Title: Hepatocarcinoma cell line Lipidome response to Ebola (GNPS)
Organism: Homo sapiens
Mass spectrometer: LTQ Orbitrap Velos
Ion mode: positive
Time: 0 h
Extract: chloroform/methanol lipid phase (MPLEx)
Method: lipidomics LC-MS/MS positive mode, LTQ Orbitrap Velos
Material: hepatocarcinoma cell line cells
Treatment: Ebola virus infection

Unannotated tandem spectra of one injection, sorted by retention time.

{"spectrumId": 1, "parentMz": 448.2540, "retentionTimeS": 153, "msms": {"97.109": 13, "99.041": 25, "109.138": 16, "113.040": 13, "115.125": 27, "123.058": 23, "125.090": 12, "141.130": 24, "157.119": 13, "169.107": 35, "187.130": 12, "204.120": 17, "301.087": 18, "318.182": 55, "388.312": 12, "413.230": 26, "430.427": 47, "431.288": 100}}

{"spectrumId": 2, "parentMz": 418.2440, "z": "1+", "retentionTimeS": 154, "msms": {"97.074": 13, "99.039": 21, "111.122": 6, "113.109": 13, "139.179": 6, "153.165": 6, "157.069": 11, "169.172": 8, "288.173": 4, "341.242": 17, "343.198": 8, "351.280": 6, "358.201": 8, "367.291": 4, "383.159": 38, "399.175": 7, "400.372": 27, "401.252": 100}}

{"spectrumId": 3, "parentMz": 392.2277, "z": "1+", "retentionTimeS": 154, "msms": {"113.131": 28, "115.108": 11, "141.087": 10, "153.173": 7, "157.142": 18, "189.235": 7, "262.215": 13, "278.287": 11, "280.144": 9, "289.234": 7, "320.362": 9, "329.305": 13, "331.913": 25, "337.137": 100, "341.368": 11, "357.262": 20, "374.356": 95, "375.310": 82}}

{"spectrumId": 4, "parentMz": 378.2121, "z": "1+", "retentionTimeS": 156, "msms": {"97.108": 47, "99.127": 73, "109.116": 23, "113.125": 64, "115.137": 71, "131.137": 14, "137.126": 26, "141.069": 39, "142.162": 20, "155.164": 22, "157.096": 73, "167.148": 19, "248.162": 74, "318.259": 17, "343.268": 18, "359.359": 15, "360.392": 100, "361.177": 54}}

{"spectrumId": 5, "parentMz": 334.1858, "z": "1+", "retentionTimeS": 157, "msms": {"97.120": 31, "99.136": 23, "109.089": 16, "113.128": 16, "131.144": 11, "139.167": 8, "149.122": 24, "155.019": 11, "157.051": 29, "167.111": 23, "169.174": 38, "171.108": 27, "173.142": 8, "274.120": 14, "299.160": 26, "306.373": 9, "316.188": 62, "317.246": 100}}

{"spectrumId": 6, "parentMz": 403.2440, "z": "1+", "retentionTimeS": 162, "msms": {"123.098": 10, "211.098": 9, "255.089": 17, "271.209": 10, "283.094": 13, "303.085": 8, "315.034": 7, "321.159": 17, "329.160": 16, "343.148": 27, "345.093": 18, "357.207": 10, "366.431": 11, "367.287": 17, "368.213": 16, "384.355": 10, "385.268": 100, "386.188": 47}}

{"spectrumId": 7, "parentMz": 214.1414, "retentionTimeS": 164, "msms": {"75.092": 3, "115.076": 9, "137.182": 7, "152.045": 2, "153.139": 15, "155.112": 10, "156.075": 3, "170.095": 8, "182.214": 15, "185.149": 18, "195.224": 9, "196.253": 68, "197.190": 100}}

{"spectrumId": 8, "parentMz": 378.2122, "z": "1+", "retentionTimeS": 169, "msms": {"97.044": 67, "99.072": 85, "109.142": 31, "111.121": 61, "115.103": 67, "123.013": 23, "137.109": 27, "141.129": 52, "157.095": 35, "248.276": 74, "315.349": 21, "318.288": 19, "319.162": 26, "320.301": 18, "343.206": 30, "359.383": 60, "360.426": 100, "361.178": 92}}

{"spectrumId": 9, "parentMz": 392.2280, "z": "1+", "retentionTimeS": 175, "msms": {"97.133": 17, "99.096": 28, "113.069": 23, "123.085": 19, "127.105": 11, "141.068": 11, "148.997": 14, "157.124": 34, "167.125": 8, "171.125": 12, "280.238": 11, "329.185": 20, "332.333": 14, "337.066": 40, "357.166": 37, "373.275": 28, "374.278": 86, "375.158": 100}}

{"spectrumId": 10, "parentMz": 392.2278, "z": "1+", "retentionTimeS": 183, "msms": {"97.100": 23, "99.081": 31, "101.122": 11, "111.134": 12, "113.055": 31, "114.987": 9, "127.052": 15, "141.095": 10, "156.993": 35, "167.110": 12, "329.299": 19, "336.999": 92, "341.171": 12, "356.218": 9, "357.165": 39, "373.437": 31, "374.253": 87, "375.165": 100}}

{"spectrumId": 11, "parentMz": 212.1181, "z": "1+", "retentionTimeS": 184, "msms": {"57.915": 3, "84.104": 5, "109.094": 4, "119.090": 2, "138.122": 4, "139.097": 2, "152.190": 7, "154.078": 11, "165.050": 3, "166.145": 18, "169.212": 5, "170.161": 7, "184.144": 4, "194.120": 100, "195.103": 5}}

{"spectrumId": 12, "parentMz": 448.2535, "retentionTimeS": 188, "msms": {"97.091": 16, "99.109": 13, "109.119": 14, "113.090": 19, "115.123": 16, "123.029": 14, "127.009": 10, "157.138": 10, "169.117": 32, "187.183": 12, "318.258": 25, "371.162": 15, "381.301": 14, "393.149": 57, "397.290": 12, "413.285": 43, "430.302": 32, "431.215": 100}}

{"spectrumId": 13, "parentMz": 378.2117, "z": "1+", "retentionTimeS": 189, "msms": {"97.110": 35, "99.101": 71, "101.115": 24, "113.069": 46, "115.096": 38, "123.120": 47, "125.144": 17, "131.121": 15, "142.182": 25, "153.101": 18, "157.139": 40, "222.216": 14, "248.072": 50, "301.136": 13, "336.357": 16, "343.265": 31, "360.337": 100, "361.301": 65}}

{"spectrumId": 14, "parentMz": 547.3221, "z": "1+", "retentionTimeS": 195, "msms": {"357.264": 12, "405.372": 11, "415.186": 15, "417.341": 47, "427.375": 16, "447.259": 14, "449.147": 22, "459.403": 16, "470.329": 12, "485.317": 18, "487.398": 13, "489.259": 16, "503.261": 18, "512.327": 26, "528.779": 30, "529.442": 100, "530.379": 63, "547.328": 31}}

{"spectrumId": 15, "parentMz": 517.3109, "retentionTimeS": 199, "msms": {"123.129": 14, "269.067": 15, "325.280": 14, "327.179": 12, "329.177": 14, "387.091": 45, "397.261": 16, "419.195": 14, "427.272": 14, "429.310": 21, "440.277": 13, "443.236": 29, "457.270": 34, "458.299": 12, "459.340": 34, "482.356": 32, "499.396": 100, "500.300": 40}}

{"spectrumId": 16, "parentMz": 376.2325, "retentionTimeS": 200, "msms": {"97.117": 13, "99.113": 36, "101.134": 5, "111.150": 8, "113.087": 12, "115.153": 7, "123.050": 11, "127.055": 6, "147.172": 5, "157.075": 53, "169.036": 13, "171.169": 5, "246.199": 5, "299.194": 8, "341.133": 37, "357.343": 8, "358.274": 26, "359.180": 100}}

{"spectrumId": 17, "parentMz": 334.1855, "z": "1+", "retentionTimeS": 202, "msms": {"99.083": 22, "101.119": 30, "113.028": 26, "115.077": 19, "123.102": 14, "149.136": 20, "155.124": 10, "157.103": 17, "167.096": 18, "169.154": 31, "171.185": 18, "179.137": 11, "204.157": 8, "271.131": 9, "274.138": 11, "299.123": 20, "316.248": 100, "317.244": 98}}

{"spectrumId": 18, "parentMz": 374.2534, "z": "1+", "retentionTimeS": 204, "msms": {"113.060": 43, "146.118": 88, "374.254": 100}}

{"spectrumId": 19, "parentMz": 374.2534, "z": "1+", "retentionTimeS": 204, "msms": {"86.123": 50, "113.021": 24, "146.156": 100, "169.138": 4, "187.200": 6, "227.129": 2, "297.186": 3, "339.371": 4, "357.312": 20}}

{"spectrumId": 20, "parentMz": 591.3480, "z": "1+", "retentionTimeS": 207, "msms": {"347.292": 9, "405.332": 8, "419.365": 12, "461.328": 26, "471.298": 9, "477.262": 8, "487.392": 9, "493.235": 19, "503.381": 11, "515.448": 11, "517.376": 11, "531.419": 24, "533.382": 18, "545.297": 14, "555.363": 13, "556.380": 19, "573.240": 100, "574.289": 44}}

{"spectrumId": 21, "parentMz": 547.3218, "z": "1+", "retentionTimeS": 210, "msms": {"211.112": 10, "303.148": 10, "311.358": 13, "341.071": 10, "342.812": 15, "417.224": 39, "427.225": 12, "433.208": 13, "449.137": 15, "459.105": 30, "471.327": 10, "487.336": 25, "489.303": 12, "511.200": 12, "512.219": 29, "528.727": 15, "529.420": 100, "530.279": 60}}

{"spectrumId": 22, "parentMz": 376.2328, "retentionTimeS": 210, "msms": {"97.052": 13, "99.056": 44, "111.151": 7, "115.109": 7, "123.092": 8, "141.121": 6, "153.159": 5, "155.068": 6, "157.097": 40, "169.187": 12, "183.222": 5, "299.192": 7, "301.063": 5, "325.163": 6, "341.258": 44, "357.659": 5, "358.369": 25, "359.179": 100}}

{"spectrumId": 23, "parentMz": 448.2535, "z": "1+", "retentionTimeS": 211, "msms": {"97.097": 17, "99.023": 22, "108.991": 18, "113.078": 16, "115.006": 22, "123.020": 23, "137.076": 11, "141.148": 16, "157.027": 13, "169.073": 45, "187.118": 11, "204.089": 11, "318.258": 43, "371.241": 16, "413.292": 36, "429.398": 15, "430.327": 35, "431.239": 100}}

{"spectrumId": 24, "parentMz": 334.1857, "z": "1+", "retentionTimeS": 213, "msms": {"97.128": 23, "99.120": 19, "101.058": 32, "111.114": 10, "113.128": 23, "115.025": 20, "123.126": 16, "139.130": 10, "149.129": 14, "157.052": 26, "167.169": 10, "169.156": 31, "171.159": 31, "257.300": 9, "271.292": 9, "299.282": 11, "316.248": 68, "317.136": 100}}

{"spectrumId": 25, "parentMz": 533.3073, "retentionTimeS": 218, "msms": {"255.041": 14, "343.216": 9, "345.273": 8, "387.321": 7, "403.343": 38, "445.423": 15, "456.397": 10, "459.374": 11, "471.502": 11, "473.391": 26, "475.328": 13, "489.319": 8, "497.398": 17, "498.323": 18, "514.362": 10, "515.416": 100, "516.358": 51, "524.990": 46}}

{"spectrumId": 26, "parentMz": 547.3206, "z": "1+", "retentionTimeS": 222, "msms": {"341.033": 14, "357.189": 11, "417.224": 52, "427.304": 11, "449.281": 18, "459.324": 13, "470.334": 14, "473.472": 14, "485.312": 12, "487.335": 31, "489.369": 22, "503.545": 12, "511.336": 22, "512.263": 20, "515.332": 31, "528.640": 29, "529.371": 100, "530.384": 85}}

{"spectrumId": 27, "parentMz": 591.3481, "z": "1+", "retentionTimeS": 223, "msms": {"363.243": 10, "403.324": 14, "418.225": 12, "445.375": 11, "447.246": 11, "461.367": 43, "491.389": 10, "493.125": 27, "503.422": 19, "515.368": 14, "531.376": 30, "533.372": 19, "545.424": 12, "555.398": 12, "556.326": 19, "572.404": 11, "573.373": 100, "574.403": 42}}

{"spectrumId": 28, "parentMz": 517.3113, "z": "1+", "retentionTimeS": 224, "msms": {"195.108": 11, "253.089": 12, "255.245": 21, "273.129": 12, "311.192": 23, "327.290": 11, "329.189": 13, "385.252": 19, "387.203": 33, "397.232": 13, "419.160": 23, "429.263": 22, "441.074": 14, "457.179": 31, "459.375": 16, "482.452": 27, "499.298": 100, "500.283": 65}}

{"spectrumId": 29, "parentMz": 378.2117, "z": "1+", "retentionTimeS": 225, "msms": {"101.057": 32, "109.150": 14, "111.087": 31, "113.106": 40, "115.136": 42, "123.147": 40, "125.155": 15, "137.120": 13, "141.063": 30, "142.126": 22, "155.171": 16, "157.114": 39, "248.144": 50, "318.308": 16, "343.210": 15, "359.365": 15, "360.346": 100, "361.221": 71}}

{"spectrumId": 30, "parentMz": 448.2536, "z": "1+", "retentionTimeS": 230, "msms": {"97.062": 12, "99.028": 14, "109.073": 13, "111.123": 11, "113.065": 25, "115.050": 16, "123.088": 15, "125.011": 10, "141.129": 9, "157.045": 11, "169.205": 26, "301.181": 12, "318.159": 35, "397.308": 8, "413.144": 30, "429.371": 18, "430.307": 32, "431.269": 100}}

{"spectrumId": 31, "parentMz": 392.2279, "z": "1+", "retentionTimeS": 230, "msms": {"99.053": 24, "109.133": 9, "111.043": 10, "113.028": 22, "115.140": 8, "123.127": 14, "127.034": 12, "131.081": 8, "149.071": 15, "157.072": 11, "169.077": 11, "171.155": 10, "262.126": 14, "356.311": 14, "357.155": 39, "373.325": 19, "374.251": 100, "375.168": 93}}

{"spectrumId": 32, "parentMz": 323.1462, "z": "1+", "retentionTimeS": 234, "msms": {"137.099": 6, "169.119": 4, "177.077": 4, "179.132": 9, "193.176": 9, "195.173": 5, "207.193": 4, "209.180": 11, "223.126": 5, "235.181": 8, "251.255": 5, "263.242": 23, "265.183": 15, "277.201": 19, "281.235": 8, "287.229": 11, "305.257": 100, "306.095": 4}}

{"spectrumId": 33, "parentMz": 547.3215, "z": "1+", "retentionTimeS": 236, "msms": {"295.080": 9, "299.003": 10, "311.255": 11, "341.135": 14, "359.189": 11, "417.302": 31, "427.344": 9, "449.190": 11, "459.352": 14, "487.162": 23, "501.227": 13, "505.253": 12, "511.391": 17, "512.248": 14, "515.231": 33, "528.641": 30, "529.356": 100, "530.361": 43}}

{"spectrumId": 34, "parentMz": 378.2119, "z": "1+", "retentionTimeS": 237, "msms": {"85.114": 14, "99.135": 90, "101.050": 31, "109.087": 23, "113.092": 57, "115.079": 57, "123.143": 40, "131.116": 25, "138.870": 17, "141.165": 58, "142.129": 15, "157.080": 40, "159.162": 14, "248.167": 44, "343.261": 23, "359.234": 32, "360.209": 100, "361.268": 89}}

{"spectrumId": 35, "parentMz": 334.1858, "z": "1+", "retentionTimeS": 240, "msms": {"97.077": 35, "99.095": 25, "111.135": 12, "113.097": 20, "115.111": 30, "123.089": 18, "125.036": 11, "141.154": 19, "149.111": 20, "157.164": 22, "167.052": 25, "169.170": 27, "171.167": 20, "204.200": 13, "298.175": 11, "299.135": 17, "316.253": 70, "317.229": 100}}

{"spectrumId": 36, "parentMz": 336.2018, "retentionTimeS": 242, "msms": {"99.096": 5, "111.141": 6, "113.100": 7, "131.110": 4, "138.145": 5, "204.257": 4, "218.258": 3, "222.244": 8, "247.284": 4, "248.108": 4, "276.198": 10, "278.201": 15, "285.241": 3, "290.292": 6, "300.273": 16, "301.188": 9, "318.249": 100, "319.285": 19}}

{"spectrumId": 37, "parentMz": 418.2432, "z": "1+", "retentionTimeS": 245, "msms": {"97.083": 12, "113.036": 14, "115.113": 4, "123.039": 9, "139.159": 6, "157.097": 13, "169.168": 6, "195.209": 6, "213.152": 4, "288.278": 5, "330.359": 4, "341.107": 15, "358.369": 9, "365.272": 5, "382.695": 7, "383.384": 28, "400.346": 27, "401.273": 100}}

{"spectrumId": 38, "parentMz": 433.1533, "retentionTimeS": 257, "msms": {"99.055": 3, "122.976": 3, "159.131": 3, "215.092": 11, "223.122": 9, "227.084": 3, "244.960": 11, "271.221": 11, "279.117": 31, "321.038": 34, "335.180": 70, "345.265": 3, "377.097": 100, "397.175": 4, "398.253": 3, "414.422": 4, "415.327": 35, "416.251": 12}}

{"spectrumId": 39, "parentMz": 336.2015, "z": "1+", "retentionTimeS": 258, "msms": {"97.037": 8, "113.095": 5, "115.098": 4, "123.151": 6, "141.097": 5, "178.226": 5, "181.138": 4, "222.172": 10, "276.228": 10, "278.237": 4, "280.279": 4, "282.249": 6, "285.207": 5, "290.222": 7, "300.345": 14, "301.297": 8, "318.232": 100, "319.195": 14}}

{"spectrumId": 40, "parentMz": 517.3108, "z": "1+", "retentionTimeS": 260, "msms": {"211.114": 13, "311.186": 16, "313.158": 11, "327.213": 19, "385.266": 23, "387.165": 56, "419.182": 22, "429.327": 18, "441.279": 13, "445.212": 12, "457.286": 34, "459.235": 13, "471.341": 11, "481.286": 15, "482.304": 32, "499.225": 100, "500.292": 69, "517.308": 19}}

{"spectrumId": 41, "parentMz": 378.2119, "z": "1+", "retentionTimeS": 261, "msms": {"95.097": 18, "97.055": 33, "99.135": 77, "101.061": 23, "113.107": 41, "115.132": 70, "123.116": 37, "141.180": 36, "155.118": 24, "157.064": 35, "231.106": 15, "248.147": 47, "289.174": 19, "318.212": 18, "322.202": 14, "343.350": 23, "360.287": 100, "361.241": 77}}

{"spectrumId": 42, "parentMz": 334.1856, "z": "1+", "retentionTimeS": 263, "msms": {"99.054": 17, "101.139": 37, "109.093": 13, "113.054": 25, "115.129": 29, "123.079": 30, "125.127": 11, "149.108": 23, "153.161": 11, "167.172": 11, "169.158": 33, "171.099": 31, "183.158": 9, "204.223": 9, "299.123": 28, "306.364": 12, "316.300": 81, "317.216": 100}}

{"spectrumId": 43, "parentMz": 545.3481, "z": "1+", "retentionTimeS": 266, "msms": {"269.194": 9, "283.307": 11, "341.236": 9, "355.214": 13, "357.187": 10, "413.284": 9, "415.327": 27, "457.479": 15, "469.403": 13, "485.207": 19, "487.345": 20, "509.401": 15, "510.350": 29, "513.301": 9, "526.557": 16, "527.446": 100, "528.337": 50, "545.342": 19}}

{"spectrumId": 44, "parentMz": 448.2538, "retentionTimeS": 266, "msms": {"259.013": 3, "335.045": 3, "336.048": 4, "391.107": 27, "392.111": 100}}

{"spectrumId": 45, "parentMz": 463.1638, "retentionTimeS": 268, "msms": {"275.008": 14, "351.040": 17, "407.102": 100, "463.164": 38}}

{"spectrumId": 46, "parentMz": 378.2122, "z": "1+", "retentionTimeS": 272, "msms": {"97.092": 57, "99.112": 73, "113.057": 43, "115.141": 67, "123.122": 61, "141.138": 46, "142.142": 17, "157.166": 52, "166.850": 14, "231.167": 33, "248.193": 44, "289.335": 18, "318.366": 14, "322.248": 14, "343.371": 15, "359.415": 20, "360.294": 100, "361.241": 82}}

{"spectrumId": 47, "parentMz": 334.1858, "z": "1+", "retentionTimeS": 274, "msms": {"97.061": 35, "99.010": 16, "101.135": 26, "111.124": 17, "113.091": 18, "115.038": 30, "131.096": 10, "149.102": 17, "157.195": 22, "166.998": 22, "169.140": 35, "171.096": 30, "257.158": 14, "274.239": 13, "298.125": 13, "299.282": 16, "316.280": 72, "317.262": 100}}

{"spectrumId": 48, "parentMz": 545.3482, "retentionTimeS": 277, "msms": {"181.231": 10, "255.239": 13, "257.145": 10, "355.426": 11, "413.324": 13, "415.326": 41, "425.344": 12, "457.386": 10, "469.393": 12, "485.310": 18, "487.459": 22, "499.397": 10, "508.836": 11, "509.551": 19, "510.329": 37, "526.673": 21, "527.408": 100, "528.402": 58}}

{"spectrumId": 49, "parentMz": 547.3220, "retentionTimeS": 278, "msms": {"362.411": 9, "387.291": 8, "403.292": 8, "417.290": 37, "449.325": 9, "459.302": 18, "471.325": 8, "473.399": 8, "487.359": 21, "489.485": 10, "501.535": 11, "503.261": 9, "511.387": 15, "512.293": 22, "515.233": 43, "528.460": 18, "529.404": 100, "530.372": 56}}

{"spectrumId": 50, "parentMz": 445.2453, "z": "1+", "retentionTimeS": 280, "msms": {"255.115": 15, "315.358": 9, "329.206": 11, "371.338": 7, "381.181": 11, "385.313": 12, "387.280": 12, "389.259": 9, "399.293": 18, "401.485": 9, "409.251": 12, "410.321": 15, "417.237": 10, "426.522": 16, "427.327": 100, "428.268": 50, "429.225": 21, "437.000": 29}}

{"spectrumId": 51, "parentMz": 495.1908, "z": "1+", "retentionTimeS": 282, "msms": {"123.042": 2, "127.016": 10, "147.117": 2, "175.016": 3, "179.047": 10, "181.026": 30, "195.042": 10, "209.058": 8, "227.047": 6, "239.047": 2, "257.058": 3, "283.110": 18, "313.120": 50, "369.183": 94, "383.066": 6, "439.129": 100, "495.190": 79}}

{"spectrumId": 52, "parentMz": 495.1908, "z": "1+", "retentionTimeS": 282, "msms": {"313.189": 3, "365.189": 3, "369.201": 17, "383.139": 2, "435.290": 4, "439.188": 100, "476.440": 4, "477.376": 10}}

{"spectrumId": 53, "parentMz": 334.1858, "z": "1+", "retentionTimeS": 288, "msms": {"99.099": 19, "101.106": 30, "109.114": 21, "111.085": 13, "113.150": 13, "115.132": 23, "123.080": 20, "149.104": 27, "156.170": 23, "157.169": 22, "167.070": 18, "169.041": 35, "171.041": 42, "257.143": 15, "274.175": 15, "299.192": 29, "316.283": 80, "317.230": 100}}

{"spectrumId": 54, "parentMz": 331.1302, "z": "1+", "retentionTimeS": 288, "msms": {"101.126": 5, "123.157": 7, "174.999": 87, "181.110": 9, "227.071": 17, "231.107": 39, "253.137": 7, "255.290": 4, "271.213": 10, "273.290": 7, "275.132": 100, "285.203": 7, "287.193": 4, "289.247": 5, "295.231": 7, "312.358": 8, "313.233": 45, "314.276": 14}}

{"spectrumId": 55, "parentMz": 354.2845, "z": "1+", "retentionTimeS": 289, "msms": {"103.091": 100, "175.106": 48, "336.263": 8, "337.261": 23}}

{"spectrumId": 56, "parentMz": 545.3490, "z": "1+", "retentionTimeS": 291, "msms": {"283.238": 12, "313.250": 14, "317.254": 11, "355.276": 22, "385.330": 13, "413.371": 11, "415.233": 48, "456.483": 11, "457.373": 26, "469.343": 14, "485.363": 23, "487.379": 28, "499.487": 14, "509.317": 15, "510.458": 44, "526.553": 23, "527.427": 100, "528.401": 78}}

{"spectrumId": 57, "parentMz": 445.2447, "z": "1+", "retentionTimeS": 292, "msms": {"123.136": 13, "255.119": 16, "257.157": 12, "313.220": 11, "341.202": 11, "357.256": 15, "371.247": 16, "385.156": 29, "387.323": 21, "399.296": 18, "401.300": 13, "409.128": 22, "410.324": 22, "426.733": 36, "427.370": 100, "428.264": 84, "429.210": 42, "436.881": 37}}

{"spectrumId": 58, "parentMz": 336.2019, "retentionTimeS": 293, "msms": {"95.076": 5, "101.092": 6, "123.151": 11, "137.145": 7, "159.132": 6, "164.211": 6, "204.202": 6, "218.229": 5, "222.218": 15, "248.274": 11, "276.189": 10, "278.287": 12, "294.363": 5, "300.300": 11, "301.261": 5, "308.266": 6, "318.187": 100, "319.188": 30}}

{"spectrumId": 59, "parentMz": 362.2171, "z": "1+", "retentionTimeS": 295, "msms": {"95.128": 10, "99.058": 20, "101.113": 14, "109.131": 7, "111.096": 11, "113.102": 15, "115.122": 20, "123.107": 12, "137.154": 6, "141.104": 8, "157.170": 17, "215.106": 5, "232.206": 5, "302.223": 11, "326.224": 5, "327.238": 13, "344.243": 30, "345.158": 100}}

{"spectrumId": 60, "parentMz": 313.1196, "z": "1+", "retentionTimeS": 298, "msms": {"83.080": 52, "175.099": 26, "181.155": 3, "183.143": 2, "185.149": 4, "225.211": 6, "227.133": 6, "231.177": 4, "239.157": 6, "253.162": 5, "255.254": 5, "257.125": 100, "267.213": 10, "271.283": 2, "277.293": 6, "283.145": 3, "294.237": 3, "295.212": 30}}
